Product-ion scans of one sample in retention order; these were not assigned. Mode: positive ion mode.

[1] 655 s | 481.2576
135.002	5
226.948	5
243.126	5
254.286	4
265.970	5
278.005	4
311.146	5
363.187	4
396.962	4
404.279	4
412.460	5
413.220	5
415.087	5
421.404	4
441.295	49
442.304	25
459.304	5
481.259	100

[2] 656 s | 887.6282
177.117	6
185.903	7
226.952	26
243.943	6
320.864	7
329.174	7
385.913	6
430.680	8
455.312	100
456.316	42
456.848	7
457.309	9
471.286	8
471.329	7
523.616	7
561.394	6
634.877	7
710.384	6

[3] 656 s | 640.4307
129.985	51
130.160	53
136.114	53
226.951	51
243.939	73
265.957	60
289.145	62
311.936	52
349.129	60
351.811	53
353.059	49
455.346	62
457.238	54
472.834	56
488.863	51
617.388	51
637.396	100
638.397	55

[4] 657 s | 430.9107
133.085	8
141.167	6
149.021	18
158.963	17
226.952	100
228.953	5
295.108	6
311.287	7
311.350	7
336.725	7
362.926	8
391.332	6
415.259	7
428.280	7
428.449	5
429.181	9
429.281	6
429.329	17

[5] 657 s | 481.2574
128.955	8
149.022	16
167.108	8
210.221	7
266.107	7
310.905	6
315.162	6
344.922	7
348.992	6
364.334	7
368.169	6
391.293	6
424.479	8
441.297	55
442.306	11
442.348	8
479.272	7
481.263	100

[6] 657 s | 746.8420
693.352	6
709.380	100
710.382	32
711.381	14

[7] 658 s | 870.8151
122.094	12
226.951	29
315.155	13
355.173	10
430.906	23
438.502	64
439.505	29
440.510	16
441.294	100
442.307	19
455.313	78
456.319	37
515.786	9
601.911	10
762.529	10
770.850	11
812.536	11
832.268	9

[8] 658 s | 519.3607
177.134	9
183.160	7
209.063	8
226.946	11
247.128	8
252.877	13
261.009	9
270.286	9
270.314	11
349.179	11
441.308	11
455.313	14
477.302	14
478.308	8
486.295	9
516.303	8
517.366	40
519.366	100

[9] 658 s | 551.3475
130.161	29
136.113	43
165.123	28
254.281	38
265.965	25
268.300	39
282.322	26
381.152	29
477.848	27
481.265	70
482.273	26
492.551	100
508.545	50
509.538	47
511.565	28
533.511	25
548.313	25
548.581	37

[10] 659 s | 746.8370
693.349	5
709.383	100
710.384	27
711.382	11

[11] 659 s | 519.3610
141.010	2
189.097	3
209.045	2
270.314	7
295.113	2
314.973	2
385.063	2
397.237	2
407.235	3
428.886	2
441.302	3
455.310	5
469.958	2
516.326	3
516.511	3
517.371	6
517.841	2
519.365	100

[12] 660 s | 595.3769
142.162	11
156.076	9
179.899	9
252.882	9
270.285	11
287.139	9
324.197	9
333.210	10
352.907	9
362.929	10
423.483	10
482.772	9
524.820	14
525.293	28
526.293	14
552.210	11
593.199	10
595.381	100

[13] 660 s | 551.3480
158.966	17
166.124	11
226.950	10
232.129	11
298.348	10
331.175	12
333.206	11
403.249	10
415.101	10
425.214	10
481.258	23
492.547	28
493.551	12
508.549	24
509.544	12
511.308	10
549.410	11
551.354	100

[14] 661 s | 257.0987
57.941	5
86.952	6
141.164	5
159.117	7
177.080	7
187.056	5
189.078	6
200.136	6
238.055	4
239.149	5
257.099	100

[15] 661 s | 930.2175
158.961	17
226.950	51
267.977	19
355.066	17
371.103	20
388.852	19
430.918	28
431.921	17
438.503	48
496.538	17
497.346	19
508.576	21
510.563	100
511.561	49
519.377	20
758.501	19
859.551	28
928.181	18

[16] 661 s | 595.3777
184.893	7
205.127	7
226.955	15
240.271	8
282.892	7
296.334	7
362.931	17
388.861	9
483.266	8
524.822	7
525.287	21
530.526	8
538.305	11
538.579	7
562.373	7
562.872	7
593.344	7
595.382	100

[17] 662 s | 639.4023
122.097	8
129.012	8
226.950	27
270.970	9
271.160	10
350.943	8
437.215	9
469.931	13
502.954	8
538.309	13
553.294	13
569.312	28
594.362	9
595.372	11
596.387	13
637.389	10
637.475	9
639.406	100

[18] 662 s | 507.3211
226.951	17
254.284	24
256.265	27
257.264	20
258.282	40
282.313	54
284.295	35
286.316	23
381.187	20
391.187	17
437.231	58
438.235	22
441.297	45
442.305	24
492.555	30
493.546	19
504.524	24
507.322	100

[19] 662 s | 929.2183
226.952	14
227.957	5
267.003	6
329.139	5
357.076	9
371.101	8
374.086	6
445.113	6
446.122	6
447.110	7
456.847	7
509.589	8
510.561	27
511.560	10
512.562	8
525.852	5
891.225	8
929.225	100

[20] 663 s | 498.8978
90.976	10
131.079	8
137.050	9
158.969	20
181.051	15
199.070	11
226.952	100
255.120	9
260.864	10
319.153	9
320.861	8
362.923	33
374.259	9
455.313	37
456.313	40
495.563	14
496.332	22
496.836	10

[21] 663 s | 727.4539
150.130	10
226.951	13
271.898	10
272.196	11
298.211	11
301.181	11
320.866	15
369.030	10
449.219	9
456.840	14
592.821	14
598.367	9
615.399	9
685.436	22
686.437	24
724.451	9
725.443	10
727.458	100

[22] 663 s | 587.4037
226.951	18
282.287	10
379.916	9
385.188	10
396.234	10
417.278	17
432.294	23
434.309	12
457.363	9
461.300	11
486.255	11
551.323	10
551.818	11
573.400	9
585.292	11
585.347	11
585.455	28
587.406	100

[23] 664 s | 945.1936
133.087	11
226.952	30
265.961	18
268.965	11
362.931	12
430.914	19
438.502	12
439.513	16
441.297	16
442.311	15
509.589	16
510.563	67
511.567	21
512.568	13
522.592	24
523.597	23
524.606	13
945.199	100

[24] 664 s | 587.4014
143.093	9
152.109	8
165.087	8
179.080	10
223.127	9
226.954	21
349.189	10
418.281	13
422.112	9
432.301	14
433.308	21
518.819	9
521.197	9
551.841	10
584.495	17
585.345	10
585.462	19
587.406	100

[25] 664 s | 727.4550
121.063	8
226.952	22
252.870	10
267.163	8
269.177	8
295.228	9
311.017	7
320.858	7
420.833	8
430.918	9
456.846	7
527.815	7
594.803	7
656.386	8
658.351	8
685.427	14
686.436	14
727.462	100

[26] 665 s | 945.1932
56.035	8
129.988	9
158.963	13
226.950	36
282.318	8
362.923	13
430.911	8
438.501	40
439.511	13
441.304	20
491.278	8
510.562	52
511.559	20
522.597	21
523.598	13
524.598	10
770.849	12
945.201	100

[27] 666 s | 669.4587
90.975	10
199.173	11
226.954	24
251.158	10
283.263	18
311.295	14
327.134	10
341.191	12
362.926	34
401.938	13
430.915	27
498.890	13
505.227	10
597.898	10
665.470	15
667.404	29
667.547	10
669.467	100

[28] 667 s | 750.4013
693.349	5
709.382	100
710.385	47
711.382	48
712.384	20
713.385	3

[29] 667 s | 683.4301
158.962	9
183.044	6
199.098	5
226.953	12
227.975	5
242.835	6
242.928	6
261.115	5
265.962	11
331.164	5
374.952	6
455.305	5
495.271	9
595.381	6
601.281	5
613.343	7
681.398	7
683.434	100

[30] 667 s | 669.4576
132.991	11
136.109	22
150.127	10
158.966	10
185.131	10
226.951	38
243.161	13
265.964	17
311.293	15
362.929	26
393.193	11
430.908	20
666.783	11
666.989	12
667.404	24
667.479	21
667.539	20
669.463	100

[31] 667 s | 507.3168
184.890	22
228.240	23
254.283	77
256.264	35
258.254	22
263.112	22
282.315	100
284.309	24
286.311	34
371.166	31
373.209	25
399.258	24
421.240	25
441.300	83
469.324	49
470.334	23
492.549	53
505.393	28

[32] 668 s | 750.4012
693.353	4
709.383	100
710.384	49
711.382	52
712.384	19
713.389	4

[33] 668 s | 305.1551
92.073	2
145.000	3
254.713	4
303.102	12
303.141	8
303.340	4
305.158	100

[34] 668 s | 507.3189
135.005	24
147.073	27
206.141	27
243.132	32
254.286	68
256.263	24
258.279	47
282.313	75
301.288	40
437.238	33
441.298	28
469.326	37
492.555	100
499.359	31
504.530	34
505.317	30
505.351	29
505.519	38

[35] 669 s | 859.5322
177.115	10
226.951	41
243.941	14
265.960	22
294.945	13
331.233	10
388.859	10
438.500	14
441.288	36
442.297	18
448.266	12
554.327	10
719.860	11
788.680	11
827.391	12
857.625	11
857.727	14
859.537	100

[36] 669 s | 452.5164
107.089	31
178.995	26
212.115	26
215.094	26
223.098	29
224.083	26
225.097	28
226.110	27
271.153	25
289.935	26
331.262	29
337.149	26
340.035	32
386.177	30
449.334	40
450.210	32
450.339	45
452.521	100

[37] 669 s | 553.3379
153.124	4
156.074	4
226.951	3
230.126	4
306.122	3
441.215	23
442.220	5
482.266	4
492.549	5
493.550	8
497.279	100
498.282	35
499.284	12
508.545	6
538.301	5
550.629	13
551.354	27
551.628	9

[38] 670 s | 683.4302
150.128	47
151.131	6
155.115	5
158.965	12
171.101	6
226.949	5
243.942	6
257.100	5
276.031	5
379.916	6
415.238	6
551.317	5
613.327	6
647.432	5
665.513	5
680.741	7
681.384	5
683.432	100

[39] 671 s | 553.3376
158.964	16
255.282	7
282.319	12
289.206	8
352.891	9
401.273	8
409.104	9
422.189	9
441.215	16
442.209	9
442.285	8
492.555	27
497.280	100
497.549	7
498.282	43
508.538	28
550.625	23
551.353	99

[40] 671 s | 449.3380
159.046	11
187.076	21
207.084	11
208.131	12
213.093	13
223.106	12
225.088	13
225.133	11
226.951	13
227.104	18
238.096	16
241.118	15
243.942	28
247.118	16
253.119	14
434.335	11
446.785	14
449.342	100

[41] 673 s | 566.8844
123.088	11
147.998	11
150.131	10
158.967	21
192.186	11
226.952	100
254.280	11
283.323	17
323.100	12
362.925	52
364.930	11
464.514	11
529.818	12
563.386	16
563.436	11
563.537	12
564.647	14
565.383	11

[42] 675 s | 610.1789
149.045	13
221.083	14
239.095	16
266.997	14
281.049	15
283.052	9
285.009	16
299.061	12
300.064	7
326.966	8
355.070	100
356.071	43
357.068	14
373.085	10
400.980	15
577.123	8
578.126	8
610.182	65

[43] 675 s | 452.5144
164.920	9
187.072	7
226.952	8
244.139	9
258.275	9
286.144	10
314.995	7
338.849	10
351.696	9
360.953	8
371.157	9
383.220	7
385.202	8
389.703	10
450.201	8
450.366	7
450.433	9
452.519	100

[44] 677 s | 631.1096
122.097	11
158.963	24
181.045	6
202.105	6
226.951	24
342.327	7
362.927	28
425.142	7
430.910	15
498.901	11
507.981	6
565.855	6
611.527	6
628.368	7
628.475	8
629.303	9
629.510	7
631.115	100

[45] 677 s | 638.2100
158.962	35
200.951	10
226.949	100
294.943	11
310.307	10
334.929	13
362.922	30
369.074	12
404.929	13
430.912	21
469.930	10
473.332	12
499.908	11
504.922	17
570.311	12
635.105	17
636.416	10
638.209	40

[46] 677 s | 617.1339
122.096	9
138.118	9
222.086	13
226.951	15
229.118	9
240.097	11
283.048	18
356.064	10
357.063	20
359.062	35
613.335	9
613.444	9
614.180	30
614.340	15
615.142	100
615.343	10
615.451	10
617.130	58

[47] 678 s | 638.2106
142.057	9
158.963	39
178.117	10
197.979	11
226.951	41
227.951	19
251.230	10
265.970	10
284.262	11
362.923	20
430.910	20
513.264	11
553.299	10
634.715	14
635.108	22
635.353	11
636.103	23
638.216	100

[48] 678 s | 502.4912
90.973	8
165.015	9
176.022	9
184.889	12
229.073	10
265.175	9
265.950	8
265.999	9
320.863	9
390.836	9
433.236	9
437.234	18
445.337	8
480.988	9
500.358	9
500.516	38
500.799	9
502.494	100

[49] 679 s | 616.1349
173.077	20
221.087	21
239.095	22
285.008	21
286.011	22
300.060	20
301.055	20
355.069	36
356.073	22
357.066	43
358.067	33
359.069	20
579.113	19
612.185	29
613.181	74
613.338	53
614.180	52
616.137	100

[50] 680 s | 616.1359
147.064	23
149.045	19
223.083	16
267.996	16
268.992	25
283.051	23
284.056	17
355.069	35
356.070	61
357.067	46
358.068	66
359.065	25
402.979	18
403.980	17
613.180	81
613.336	37
614.180	62
616.142	100

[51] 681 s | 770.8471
135.004	14
150.127	15
158.967	27
173.101	15
180.986	17
226.952	100
362.929	24
401.947	14
403.252	14
430.912	53
483.247	15
498.901	44
499.902	16
551.335	14
558.381	17
566.883	18
634.872	26
767.537	18

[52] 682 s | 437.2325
149.022	7
172.113	7
183.914	5
184.893	6
214.251	5
265.962	7
267.156	6
270.219	8
270.318	6
271.330	7
321.871	6
357.660	7
367.291	6
419.899	5
434.284	6
435.316	6
435.398	6
437.235	100

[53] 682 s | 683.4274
121.989	6
134.097	6
185.082	6
216.926	6
226.955	6
239.087	6
265.964	6
311.292	7
359.027	6
362.925	6
419.295	7
464.305	6
581.827	6
613.344	7
615.133	8
617.458	6
681.482	11
683.437	100

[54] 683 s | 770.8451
123.942	15
147.082	15
158.965	49
186.120	15
215.096	18
226.951	100
227.955	23
305.169	15
333.969	18
341.246	15
362.925	49
430.915	41
441.260	16
469.918	22
498.905	61
566.886	44
684.281	14
767.687	17

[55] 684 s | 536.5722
128.955	2
158.962	3
210.123	2
225.049	2
226.952	2
256.300	2
265.962	5
284.291	11
284.337	2
285.295	2
336.930	3
492.545	5
521.579	2
533.359	2
533.580	11
534.577	6
534.834	2
536.577	100

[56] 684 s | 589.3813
108.082	18
151.072	27
152.074	20
173.079	19
188.103	11
311.305	19
315.176	13
389.207	100
390.213	60
417.210	14
455.311	12
464.280	19
474.272	51
525.279	25
531.357	12
575.341	14
587.420	12
587.495	15

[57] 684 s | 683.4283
106.070	6
150.127	6
158.966	6
175.113	7
226.950	10
228.947	6
261.098	6
280.987	6
341.019	6
347.177	6
363.746	7
545.854	6
637.439	7
674.679	6
680.643	6
680.778	6
681.411	6
683.433	100

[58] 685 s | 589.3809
108.080	9
108.103	11
125.097	10
149.085	8
151.074	8
158.964	22
188.111	8
389.206	100
390.214	20
407.218	11
416.984	9
474.276	23
475.278	11
525.289	10
554.860	10
586.462	11
587.549	10
589.384	36

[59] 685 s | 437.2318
97.064	8
157.037	6
167.033	7
184.895	7
252.871	7
279.065	7
320.869	7
353.292	9
368.960	7
388.852	6
395.374	6
399.250	8
406.255	6
434.289	18
434.721	7
435.213	7
435.307	7
437.235	100

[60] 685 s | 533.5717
130.117	15
140.076	17
226.949	100
251.120	14
265.971	16
284.293	47
285.327	19
308.320	16
329.883	18
348.258	16
362.928	15
458.406	15
530.383	17
530.521	15
530.830	17
531.375	48
531.515	22
533.572	39

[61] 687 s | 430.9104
158.964	34
161.023	7
165.087	6
184.892	9
225.885	8
226.952	100
305.107	7
311.293	12
317.186	7
334.191	7
363.176	8
375.218	6
391.281	7
393.299	7
415.260	7
428.738	8
429.250	10
429.320	17

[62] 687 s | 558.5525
127.147	7
154.071	7
173.104	7
178.091	7
226.951	9
227.182	7
243.943	7
268.971	6
277.137	7
304.203	7
306.311	7
330.860	10
352.795	6
354.914	7
359.175	7
372.240	7
556.434	9
558.559	100

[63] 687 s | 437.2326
165.018	7
167.010	6
171.013	5
230.111	6
232.980	11
320.860	8
347.173	9
370.215	6
372.163	9
395.960	6
402.246	6
417.293	6
421.238	6
428.293	7
435.182	6
435.215	10
435.284	6
437.235	100

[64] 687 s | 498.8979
124.075	10
158.967	35
173.083	11
184.887	10
226.952	100
282.323	10
294.938	14
319.142	10
362.928	45
430.915	14
455.315	18
456.309	14
463.272	10
463.780	14
495.566	11
496.822	15
497.259	10
497.347	15

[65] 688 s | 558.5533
184.887	7
185.155	8
215.044	8
216.966	9
226.967	8
258.951	7
271.993	10
277.167	8
340.938	10
354.891	10
437.494	8
437.735	9
439.256	11
480.518	7
554.884	8
555.265	7
556.354	12
558.558	100

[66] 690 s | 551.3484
106.064	11
123.088	10
130.162	10
150.127	10
155.108	12
156.076	14
157.107	10
158.989	10
254.287	12
266.194	15
425.200	10
481.261	35
492.542	25
493.551	16
521.292	10
548.861	10
549.340	11
551.355	100

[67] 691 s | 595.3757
130.156	9
158.964	8
226.951	20
240.160	11
282.313	14
321.172	10
362.924	16
430.903	14
442.863	8
509.262	10
525.286	19
526.291	22
528.863	10
530.438	9
559.567	8
592.646	13
593.317	11
595.382	100

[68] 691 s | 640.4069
108.083	49
161.101	24
169.087	20
226.954	57
227.203	24
245.064	25
283.262	31
437.872	24
469.284	25
508.521	22
538.319	21
569.312	87
570.314	20
633.841	23
637.107	27
637.437	21
638.663	29
640.416	100

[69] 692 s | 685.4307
130.163	10
135.097	11
147.073	11
158.961	10
175.152	10
227.951	10
235.131	10
271.088	10
341.021	22
355.074	13
359.026	12
362.923	12
412.401	11
429.080	11
522.600	13
679.122	10
683.434	100
685.438	54

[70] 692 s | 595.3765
127.039	8
137.113	8
141.053	8
158.964	14
184.882	10
226.950	19
254.287	8
296.320	8
393.217	9
393.908	8
430.918	14
525.292	17
538.591	12
558.571	15
593.362	10
593.429	10
593.639	8
595.381	100

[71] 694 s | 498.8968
90.980	7
158.964	19
184.891	12
186.993	6
226.952	100
227.951	12
294.939	8
362.925	24
430.911	9
455.310	14
463.275	8
466.323	8
468.794	6
495.530	8
496.541	9
496.571	9
497.259	14
497.295	11

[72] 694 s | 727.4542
192.112	7
226.948	19
248.999	7
362.925	14
388.837	7
404.925	8
422.865	11
430.917	11
456.831	12
589.066	8
657.366	10
661.818	7
685.433	38
686.433	20
687.438	8
724.630	7
725.442	12
727.460	100

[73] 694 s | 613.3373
122.093	10
165.051	13
187.119	10
219.176	15
226.950	17
239.100	12
255.227	26
269.000	15
355.067	14
355.132	10
356.072	22
447.921	13
526.299	11
610.747	12
611.179	12
611.199	14
611.429	19
613.344	100

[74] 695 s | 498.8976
90.981	8
158.964	25
226.951	100
227.954	12
265.964	10
362.929	28
365.109	7
396.138	7
411.276	9
455.309	12
456.834	10
458.945	7
463.276	8
495.560	9
496.340	8
496.826	8
497.318	7
497.376	7

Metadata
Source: Cyanobacteria
Instrument: maXis
Preparation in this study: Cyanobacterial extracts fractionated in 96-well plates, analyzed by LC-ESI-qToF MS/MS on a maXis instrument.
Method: LC-ESI-qToF MS/MS, maXis
Data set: Cyanobacteria
MassIVE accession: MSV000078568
